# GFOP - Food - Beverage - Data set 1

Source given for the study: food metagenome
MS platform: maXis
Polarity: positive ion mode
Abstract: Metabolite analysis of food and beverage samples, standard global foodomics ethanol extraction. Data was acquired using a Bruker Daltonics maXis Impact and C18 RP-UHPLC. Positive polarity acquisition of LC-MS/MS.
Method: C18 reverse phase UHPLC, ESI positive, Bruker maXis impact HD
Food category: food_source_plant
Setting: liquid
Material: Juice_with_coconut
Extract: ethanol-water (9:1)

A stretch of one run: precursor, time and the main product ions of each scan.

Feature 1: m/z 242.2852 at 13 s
- 98.9835/3%
- 126.9751/19%
- 136.0005/4%
- 136.9955/4%
- 138.9736/6%
- 144.9836/11%
- 145.9888/5%
- 153.0126/9%
- 154.0081/3%
- 154.9664/7%
- 162.9937/49%
- 163.9938/17%
- 164.9921/17%
- 172.9754/13%
- 174.9737/4%
- 181.0055/12%
- 182.9633/11%
- 184.9618/4%
- 190.9886/56%
- 191.9886/11%
- 192.9857/11%
- 200.9728/22%
- 202.9716/8%
- 218.9837/100%
- 219.9826/19%
- 220.9803/31%
- 221.9851/4%
- 242.2855/6%

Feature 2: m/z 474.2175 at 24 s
- 85.0307/2%
- 86.0978/45%
- 87.0997/3%
- 88.0395/1%
- 97.0314/2%
- 127.0369/3%
- 130.0493/2%
- 132.1018/100%
- 133.0596/4%
- 133.1058/12%
- 134.0462/1%
- 145.0507/4%
- 163.0612/1%
- 165.0482/1%
- 192.0390/2%
- 199.0258/1%
- 200.0461/2%
- 201.0455/3%
- 202.0419/1%
- 203.0537/2%
- 214.0604/2%
- 261.0016/1%
- 276.9975/1%
- 281.0626/1%
- 311.0735/1%
- 407.0512/1%
- 472.1708/1%

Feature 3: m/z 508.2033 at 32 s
- 103.0553/5%
- 107.0483/6%
- 120.0811/98%
- 121.0852/5%
- 127.0374/5%
- 131.0497/7%
- 149.0586/9%
- 166.0863/100%
- 167.0895/17%
- 297.9921/6%
- 311.0740/6%
- 325.0906/7%
- 329.0856/7%

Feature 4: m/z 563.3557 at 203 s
- 207.0648/12%
- 235.1305/5%
- 291.1561/2%
- 293.1727/100%
- 294.1754/15%
- 295.1792/2%
- 401.1674/2%
- 561.1912/3%

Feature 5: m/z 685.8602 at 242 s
- 70.0669/8%
- 147.1100/9%
- 183.1495/100%
- 184.1497/13%
- 211.1448/61%
- 226.1566/6%
- 227.1029/9%
- 231.1121/7%
- 244.1654/38%
- 245.1694/11%
- 249.1265/9%
- 330.1832/7%
- 342.1294/18%
- 355.1986/9%
- 358.2119/25%
- 359.2189/8%
- 373.2061/8%
- 415.2300/7%
- 441.1990/16%
- 441.2509/21%
- 459.2614/26%
- 472.2748/9%
- 540.3141/10%
- 541.3220/7%
- 542.2435/7%
- 558.3320/14%
- 570.2419/25%
- 685.8630/31%

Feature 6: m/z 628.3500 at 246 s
- 70.0673/8%
- 147.1137/10%
- 183.1495/100%
- 184.1526/14%
- 199.1075/9%
- 211.1442/47%
- 212.1465/6%
- 226.1544/6%
- 227.1022/33%
- 231.1132/8%
- 244.1659/47%
- 245.1691/8%
- 249.1243/6%
- 326.1708/26%
- 327.1740/5%
- 330.1820/6%
- 355.1986/17%
- 358.2117/13%
- 373.2068/7%
- 427.2192/6%
- 441.2504/14%
- 455.2143/29%
- 456.2172/9%
- 459.2605/12%
- 472.2755/6%
- 540.3163/7%
- 558.3281/6%
- 628.3494/15%

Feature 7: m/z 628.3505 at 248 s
- 70.0677/11%
- 120.0801/16%
- 129.0997/7%
- 147.1129/11%
- 183.1493/100%
- 184.1546/13%
- 199.1085/11%
- 211.1443/43%
- 212.1477/7%
- 221.1291/6%
- 226.1550/9%
- 227.1027/35%
- 231.1124/8%
- 233.1617/5%
- 244.1657/46%
- 245.1672/9%
- 326.1728/26%
- 327.1752/7%
- 355.1985/22%
- 356.2018/5%
- 358.2123/12%
- 373.2095/9%
- 441.2504/13%
- 455.2171/26%
- 456.2184/7%
- 459.2596/11%
- 540.3210/9%
- 628.3536/13%

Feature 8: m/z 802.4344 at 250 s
- 183.1492/59%
- 184.1517/8%
- 211.1436/60%
- 245.1146/44%
- 246.1205/9%
- 330.1833/9%
- 344.1851/10%
- 358.2120/56%
- 359.2157/13%
- 393.2505/17%
- 415.2372/12%
- 416.2424/9%
- 431.2651/11%
- 441.2491/99%
- 442.2455/22%
- 443.2488/11%
- 459.2602/100%
- 460.2654/24%
- 512.3236/15%
- 514.2980/8%
- 530.3324/17%
- 531.3378/8%
- 540.3180/83%
- 541.3202/30%
- 558.3317/70%
- 559.3304/31%
- 560.3387/7%
- 802.4330/51%

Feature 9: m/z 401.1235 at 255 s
- 109.0295/8%
- 111.0448/4%
- 125.0594/4%
- 137.0592/6%
- 139.0390/23%
- 140.0472/7%
- 143.0479/4%
- 147.0438/3%
- 151.0483/4%
- 153.0533/6%
- 161.0604/7%
- 167.0385/6%
- 167.0696/7%
- 171.0455/5%
- 185.0558/3%
- 188.0462/3%
- 189.0559/4%
- 203.0680/7%
- 206.0593/6%
- 216.0418/3%
- 216.0759/5%
- 217.0484/4%
- 221.0790/13%
- 231.0659/10%
- 234.0476/3%
- 249.0761/100%
- 250.0798/17%
- 355.1235/5%

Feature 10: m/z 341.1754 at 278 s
- 131.0502/14%
- 137.0604/100%
- 138.0633/17%
- 145.0656/15%
- 157.0997/10%
- 163.0745/60%
- 164.0799/7%
- 177.0921/25%
- 185.0958/6%
- 191.1046/8%
- 217.1219/16%
- 339.0854/7%
- 341.1721/5%

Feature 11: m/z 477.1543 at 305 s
- 117.0344/3%
- 134.0334/2%
- 137.0603/2%
- 145.0290/22%
- 146.0334/3%
- 147.1134/2%
- 149.0572/2%
- 151.0398/20%
- 152.0436/2%
- 177.0547/100%
- 178.0581/12%
- 179.0639/1%
- 259.0949/3%
- 273.2213/3%
- 281.0770/1%
- 301.2160/2%
- 319.2257/6%

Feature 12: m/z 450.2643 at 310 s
- 137.0596/22%
- 138.0636/3%
- 149.0583/3%
- 163.0735/6%
- 167.0706/21%
- 168.0733/6%
- 175.0791/3%
- 177.1522/8%
- 193.0856/12%
- 194.0889/3%
- 298.1799/18%
- 299.1825/9%
- 300.1945/3%
- 312.1962/9%
- 313.1998/13%
- 314.2089/9%
- 450.2650/100%

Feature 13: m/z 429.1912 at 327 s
- 133.0645/100%
- 134.0675/12%
- 137.0617/19%
- 164.0784/9%
- 165.0911/66%
- 166.0935/8%
- 205.1181/5%

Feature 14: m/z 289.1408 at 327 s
- 107.0501/100%
- 115.0534/6%
- 119.0491/6%
- 131.0493/31%
- 133.0663/5%
- 137.0604/14%
- 145.0591/5%
- 147.0441/17%
- 155.0606/5%
- 171.0442/4%
- 173.0571/10%
- 179.0843/4%
- 181.0640/4%
- 188.0471/4%
- 199.0747/4%
- 203.0702/27%
- 204.0761/4%
- 225.0921/23%
- 289.1415/7%

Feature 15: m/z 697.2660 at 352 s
- 107.0492/9%
- 117.0331/2%
- 137.0611/21%
- 145.0287/12%
- 146.0305/2%
- 147.0440/17%
- 148.0496/3%
- 149.0585/3%
- 177.0550/100%
- 178.0596/11%
- 179.0577/2%
- 189.0922/2%
- 229.0904/2%
- 231.0701/2%
- 257.0790/2%
- 263.0738/2%
- 293.0776/5%
- 295.0960/4%
- 311.0943/4%
- 312.0976/2%
- 333.1103/4%
- 335.1278/2%
- 337.1089/2%
- 351.1217/2%
- 365.1418/2%
- 383.1428/3%
- 391.1158/3%
- 483.1742/2%

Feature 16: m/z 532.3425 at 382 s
- 137.0583/1%
- 258.2233/1%
- 324.1970/2%
- 325.1992/1%
- 338.2121/18%
- 339.2156/5%
- 340.2131/1%
- 532.3424/100%

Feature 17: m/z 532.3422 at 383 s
- 137.0587/1%
- 147.0446/1%
- 151.0772/1%
- 177.0537/1%
- 244.2086/1%
- 258.2227/2%
- 324.1953/3%
- 325.2010/1%
- 338.1322/1%
- 338.2122/28%
- 339.2153/7%
- 340.2220/1%
- 366.2414/1%
- 380.2650/1%
- 381.2610/1%
- 396.2901/1%
- 530.3231/1%
- 532.3416/100%

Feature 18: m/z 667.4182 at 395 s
- 112.0776/2%
- 119.0877/1%
- 137.0603/3%
- 217.0828/2%
- 227.0713/7%
- 228.0740/1%
- 299.1609/4%
- 312.0751/1%
- 312.1594/24%
- 313.1654/4%
- 334.1431/2%
- 341.1713/4%
- 342.1800/3%
- 343.2234/1%
- 345.2038/100%
- 346.2070/20%
- 347.2092/5%
- 348.1546/6%
- 349.1608/1%
- 357.2042/3%
- 359.1860/4%
- 359.2189/10%
- 360.1883/1%
- 360.2256/3%
- 622.0261/6%
- 623.0359/1%

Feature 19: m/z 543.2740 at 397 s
- 119.0870/10%
- 135.0805/2%
- 137.0614/6%
- 147.0446/100%
- 148.0485/9%
- 161.0572/3%
- 161.0972/2%
- 177.0542/4%
- 189.0526/3%
- 225.0927/13%
- 229.0864/18%
- 230.0882/5%
- 241.1223/2%
- 263.1093/2%
- 265.1243/2%
- 309.1118/13%
- 310.1133/3%
- 312.1624/3%
- 349.1379/3%
- 412.2856/2%
- 541.3145/2%

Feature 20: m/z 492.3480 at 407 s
- 137.0593/11%
- 138.0620/1%
- 139.0386/2%
- 145.0321/3%
- 149.0619/1%
- 151.0770/2%
- 177.0568/3%
- 179.0713/4%
- 224.1976/4%
- 268.1135/2%
- 299.0928/2%
- 352.1885/2%
- 352.2273/10%
- 353.2352/2%
- 354.1985/1%
- 366.2357/3%
- 381.2304/3%
- 407.1486/2%
- 448.3185/3%
- 477.3230/2%
- 490.3293/2%
- 492.3477/100%

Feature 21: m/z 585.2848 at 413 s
- 83.0530/5%
- 105.0694/3%
- 117.0290/2%
- 131.0473/2%
- 137.0583/8%
- 145.0279/14%
- 147.0425/4%
- 149.0622/4%
- 151.0732/2%
- 161.0612/3%
- 163.0721/2%
- 177.0540/100%
- 178.0577/6%
- 219.0651/29%
- 220.0693/5%
- 257.1592/3%
- 277.1226/3%
- 285.1107/9%
- 295.1329/9%
- 310.1542/3%
- 338.1456/2%
- 352.1903/3%
- 353.1790/2%
- 369.1339/2%
- 375.1963/2%
- 558.0154/3%
- 583.2769/3%
- 585.2843/3%

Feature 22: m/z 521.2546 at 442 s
- 136.0521/3%
- 137.0594/7%
- 145.0282/13%
- 146.0314/2%
- 149.0623/2%
- 151.0401/8%
- 151.0755/16%
- 161.0592/17%
- 162.0654/2%
- 165.0911/4%
- 175.0758/9%
- 177.0553/100%
- 178.0584/10%
- 179.0677/3%
- 184.0731/5%
- 191.1398/4%
- 213.0553/2%
- 219.0643/10%
- 225.0901/3%
- 245.0812/9%
- 253.0865/16%
- 254.0889/3%
- 259.0950/3%
- 285.1123/67%
- 286.1160/13%
- 299.1260/4%
- 369.1339/25%
- 370.1378/7%

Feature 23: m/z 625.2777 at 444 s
- 184.0740/2%
- 239.1408/29%
- 240.1439/6%
- 257.1511/50%
- 258.1566/17%
- 259.1617/2%
- 294.0855/10%
- 295.0920/2%
- 331.9554/2%
- 390.1084/4%
- 391.1149/3%
- 393.9705/2%
- 413.9779/1%
- 415.9725/2%
- 455.9870/2%
- 475.9933/3%
- 477.9891/5%
- 540.0059/12%
- 541.0100/2%
- 558.0160/4%
- 622.0285/100%
- 623.0314/25%
- 625.2753/2%

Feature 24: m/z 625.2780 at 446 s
- 184.0737/2%
- 239.1408/20%
- 240.1443/4%
- 257.1512/33%
- 258.1572/12%
- 259.1608/2%
- 294.0858/7%
- 295.0908/1%
- 331.9553/1%
- 390.1095/3%
- 391.1161/2%
- 393.9704/3%
- 413.9756/1%
- 415.9729/2%
- 455.9878/2%
- 475.9934/3%
- 477.9890/5%
- 540.0068/13%
- 541.0120/2%
- 558.0161/4%
- 622.0288/100%
- 623.0328/23%
- 625.2785/2%

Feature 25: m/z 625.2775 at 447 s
- 239.1407/5%
- 257.1515/8%
- 258.1573/3%
- 294.0883/2%
- 331.9542/1%
- 393.9725/3%
- 413.9788/1%
- 415.9709/2%
- 455.9866/2%
- 475.9931/2%
- 477.9901/5%
- 540.0058/13%
- 541.0072/2%
- 558.0156/5%
- 622.0294/100%
- 623.0320/26%
- 625.2796/5%

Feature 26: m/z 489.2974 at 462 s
- 119.0863/6%
- 137.0614/17%
- 237.1613/5%
- 255.0806/5%
- 255.1091/5%
- 257.1501/5%
- 271.1309/53%
- 272.1352/9%
- 486.2864/5%
- 487.2875/8%
- 487.3603/5%
- 489.2970/100%

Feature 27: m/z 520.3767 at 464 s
- 119.0877/1%
- 135.0797/1%
- 137.0601/1%
- 147.0461/1%
- 165.0933/4%
- 177.0538/3%
- 184.0719/2%
- 191.1395/4%
- 219.0647/2%
- 225.0902/1%
- 285.1096/2%
- 286.1190/1%
- 392.2568/1%
- 406.2354/1%
- 407.2406/1%
- 409.2631/1%
- 517.3693/22%
- 518.3753/10%
- 520.3788/100%

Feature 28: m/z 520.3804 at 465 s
- 119.0873/1%
- 121.0995/1%
- 137.0605/1%
- 147.0444/1%
- 151.0797/1%
- 165.0906/4%
- 166.0916/1%
- 177.0567/2%
- 184.0694/1%
- 191.1383/4%
- 285.1134/1%
- 310.1385/1%
- 369.1415/1%
- 377.2381/1%
- 392.2636/1%
- 406.2363/2%
- 407.2488/1%
- 409.2659/1%
- 422.2629/1%
- 505.3402/1%
- 517.3715/11%
- 518.3772/7%
- 518.4476/1%
- 520.3794/100%

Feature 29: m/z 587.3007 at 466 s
- 83.0514/1%
- 119.0863/1%
- 121.1010/3%
- 137.0604/4%
- 145.0283/5%
- 149.0615/1%
- 151.0757/2%
- 177.0548/32%
- 178.0574/3%
- 191.0675/1%
- 219.0653/100%
- 220.0692/14%
- 221.0706/1%
- 245.0796/1%
- 269.1514/2%
- 271.1680/2%
- 273.1121/2%
- 285.1089/3%
- 339.1609/1%
- 369.1323/2%
- 395.2225/2%

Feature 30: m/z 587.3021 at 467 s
- 119.0860/4%
- 121.1006/4%
- 137.0588/8%
- 138.0510/2%
- 145.0283/7%
- 151.0761/2%
- 177.0551/44%
- 178.0568/5%
- 201.0509/2%
- 201.1648/2%
- 219.0654/100%
- 220.0676/15%
- 221.0705/2%
- 255.1388/4%
- 270.3129/2%
- 271.0983/4%
- 272.0991/2%
- 273.1120/5%
- 285.1129/4%
- 311.1298/3%
- 313.1124/2%
- 329.1397/2%
- 369.1342/3%
- 411.2187/3%
- 491.2398/2%
- 558.0179/2%
- 584.3938/2%
- 585.3526/2%

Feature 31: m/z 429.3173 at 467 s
- 119.0870/6%
- 133.0612/5%
- 137.0601/38%
- 137.0986/5%
- 145.1028/5%
- 165.0910/100%
- 166.0937/11%
- 205.1241/6%
- 290.2460/17%
- 426.3000/32%
- 427.3022/21%
- 429.3172/52%

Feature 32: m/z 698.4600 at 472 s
- 137.0560/6%
- 177.0521/11%
- 184.0742/100%
- 185.0745/8%
- 219.1761/4%
- 222.0916/11%
- 285.1108/5%
- 341.1266/7%
- 537.3484/3%
- 621.4376/4%
- 649.4411/4%
- 664.4510/11%
- 665.4583/10%
- 695.4158/4%
- 698.4592/7%

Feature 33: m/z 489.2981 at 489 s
- 119.0859/3%
- 121.1023/2%
- 133.1010/1%
- 137.0578/2%
- 159.1138/1%
- 201.1693/1%
- 219.1775/1%
- 239.1421/2%
- 255.1365/4%
- 257.1539/2%
- 258.1541/2%
- 269.1145/1%
- 393.2080/2%
- 487.3620/100%
- 489.3004/9%

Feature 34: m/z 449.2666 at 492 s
- 83.0466/8%
- 119.0868/8%
- 157.0997/6%
- 175.1097/5%
- 215.1437/15%
- 231.1331/6%
- 237.1658/7%
- 281.1128/10%
- 353.2514/6%
- 355.2258/6%
- 449.2662/100%

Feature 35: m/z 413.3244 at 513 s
- 103.0573/2%
- 131.0521/2%
- 135.0447/22%
- 136.0503/2%
- 184.0739/8%
- 278.2840/6%
- 339.1988/3%
- 411.2896/4%
- 413.3243/100%

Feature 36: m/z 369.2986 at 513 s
- 83.0489/5%
- 145.0309/9%
- 151.0770/4%
- 165.0908/4%
- 177.0570/15%
- 215.1452/12%
- 285.1078/5%
- 369.2972/100%

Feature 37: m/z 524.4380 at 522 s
- 88.0767/3%
- 114.0909/1%
- 137.0602/2%
- 137.0956/2%
- 148.0965/2%
- 163.0777/2%
- 165.0910/92%
- 166.0947/14%
- 167.0983/2%
- 184.0720/1%
- 191.0809/1%
- 191.1393/100%
- 192.1428/12%
- 205.1255/3%
- 522.5939/2%

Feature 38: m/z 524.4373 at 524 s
- 88.0757/5%
- 100.0743/1%
- 114.0920/1%
- 137.0599/2%
- 137.0947/1%
- 148.0943/3%
- 151.0768/1%
- 165.0914/100%
- 166.0947/9%
- 167.1004/3%
- 173.1306/1%
- 191.1392/80%
- 192.1400/7%
- 193.1441/1%
- 205.1245/4%
- 219.1370/1%
- 386.2858/1%

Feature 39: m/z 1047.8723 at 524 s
- 133.0876/2%
- 165.0917/1%
- 191.1391/100%
- 192.1422/7%
- 203.1393/1%
- 263.2373/1%
- 307.2626/5%
- 618.4968/2%
- 618.5322/1%
- 619.5027/28%
- 620.5042/13%
- 621.5163/3%

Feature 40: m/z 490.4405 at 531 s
- 137.0566/5%
- 145.1037/4%
- 165.0902/16%
- 338.2830/8%
- 352.3012/11%
- 378.3133/5%
- 379.3247/5%
- 406.3466/10%
- 407.3488/5%
- 420.3591/4%
- 490.4412/100%

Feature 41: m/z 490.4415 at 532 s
- 137.0611/11%
- 165.0916/14%
- 338.2852/8%
- 352.2986/15%
- 378.3202/9%
- 406.3444/11%
- 407.3542/6%
- 487.3863/6%
- 488.4288/7%
- 490.4391/100%

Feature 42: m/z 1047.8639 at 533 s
- 165.0938/2%
- 191.1396/100%
- 192.1423/12%
- 203.1375/2%
- 307.2633/7%
- 308.2686/2%
- 309.2741/1%
- 618.4930/2%
- 619.5051/25%
- 620.5074/10%
- 621.5086/3%
- 1044.6510/1%

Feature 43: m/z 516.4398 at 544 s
- 114.0901/8%
- 137.0606/14%
- 151.0784/7%
- 165.0903/100%
- 166.0942/14%
- 175.1466/26%
- 189.0941/11%
- 190.0964/5%
- 191.1388/8%
- 378.2176/9%
- 514.4272/7%
- 516.4423/6%

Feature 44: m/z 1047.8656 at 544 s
- 133.0875/1%
- 165.0876/1%
- 191.1392/100%
- 192.1433/10%
- 203.1417/2%
- 307.2642/7%
- 308.2679/2%
- 309.2733/1%
- 601.4987/1%
- 617.4976/2%
- 618.5013/1%
- 619.5054/27%
- 620.5084/11%
- 621.5149/2%

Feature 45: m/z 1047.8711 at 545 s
- 133.0829/1%
- 165.0910/1%
- 191.1391/100%
- 192.1426/12%
- 203.1380/1%
- 263.2382/2%
- 307.2627/7%
- 308.2643/2%
- 601.4955/1%
- 617.4961/1%
- 619.5054/29%
- 620.5079/12%
- 621.5135/3%

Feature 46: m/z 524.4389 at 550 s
- 88.0762/4%
- 100.0758/2%
- 137.0969/3%
- 148.0975/3%
- 165.0912/100%
- 166.0945/10%
- 167.0983/2%
- 173.1291/1%
- 177.0934/1%
- 179.1037/1%
- 191.1393/94%
- 192.1418/11%
- 205.1228/3%
- 522.6030/2%

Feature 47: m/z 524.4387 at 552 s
- 88.0766/3%
- 97.1005/1%
- 100.0751/2%
- 113.0812/1%
- 137.0963/2%
- 148.0972/5%
- 163.1125/1%
- 165.0912/100%
- 166.0629/1%
- 166.0943/10%
- 167.0997/1%
- 173.1281/1%
- 177.0906/1%
- 191.1393/89%
- 192.1427/9%
- 205.1223/3%
- 429.3741/1%
- 522.6016/1%

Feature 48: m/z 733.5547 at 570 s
- 123.1169/4%
- 133.0810/3%
- 165.0897/3%
- 184.0724/8%
- 245.2308/3%
- 304.2239/11%
- 307.2642/16%
- 308.2689/4%
- 453.3214/24%
- 454.3244/9%
- 699.4641/3%
- 733.5577/100%

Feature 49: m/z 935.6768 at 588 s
- 89.0612/3%
- 95.0875/3%
- 109.1032/3%
- 123.1185/4%
- 133.0851/15%
- 147.1166/3%
- 149.1356/2%
- 161.1326/3%
- 165.0924/5%
- 165.1628/3%
- 166.0933/2%
- 177.1121/6%
- 195.1203/2%
- 245.2255/5%
- 246.2256/2%
- 263.2348/12%
- 283.1754/2%
- 283.2624/3%
- 307.2627/100%
- 308.2687/25%
- 309.2769/10%
- 311.2975/4%
- 931.6509/3%
- 931.9793/3%
- 932.3166/9%
- 932.6452/6%
- 932.9857/5%
- 935.6743/32%

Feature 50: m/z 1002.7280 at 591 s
- 89.0612/4%
- 133.0857/13%
- 165.0907/4%
- 165.1657/2%
- 166.0922/2%
- 177.1116/3%
- 195.1226/3%
- 221.1360/2%
- 239.1513/2%
- 245.2255/6%
- 263.2370/11%
- 283.1768/3%
- 289.2521/2%
- 306.2800/6%
- 307.2631/100%
- 308.2669/21%
- 309.2757/7%
- 333.2785/2%
- 335.2913/2%
- 573.5009/2%
- 599.5016/5%
- 919.5864/2%
- 950.3099/2%
- 999.6745/2%
- 999.8177/2%
- 1000.3418/2%
- 1000.7045/4%
- 1002.7203/15%

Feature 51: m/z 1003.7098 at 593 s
- 89.0606/3%
- 95.0856/2%
- 133.0865/14%
- 137.1338/2%
- 151.0985/2%
- 165.0905/2%
- 177.1104/7%
- 195.1223/3%
- 239.1485/3%
- 245.2263/6%
- 263.2356/11%
- 264.2395/2%
- 281.2442/2%
- 306.2799/8%
- 307.2635/100%
- 308.2659/23%
- 309.2766/7%
- 327.2018/3%
- 328.2255/2%
- 351.2907/3%
- 573.4974/3%
- 599.5027/4%
- 600.5073/2%
- 601.5162/2%
- 1000.6981/3%
- 1000.8200/2%
- 1001.2311/2%
- 1001.7175/17%
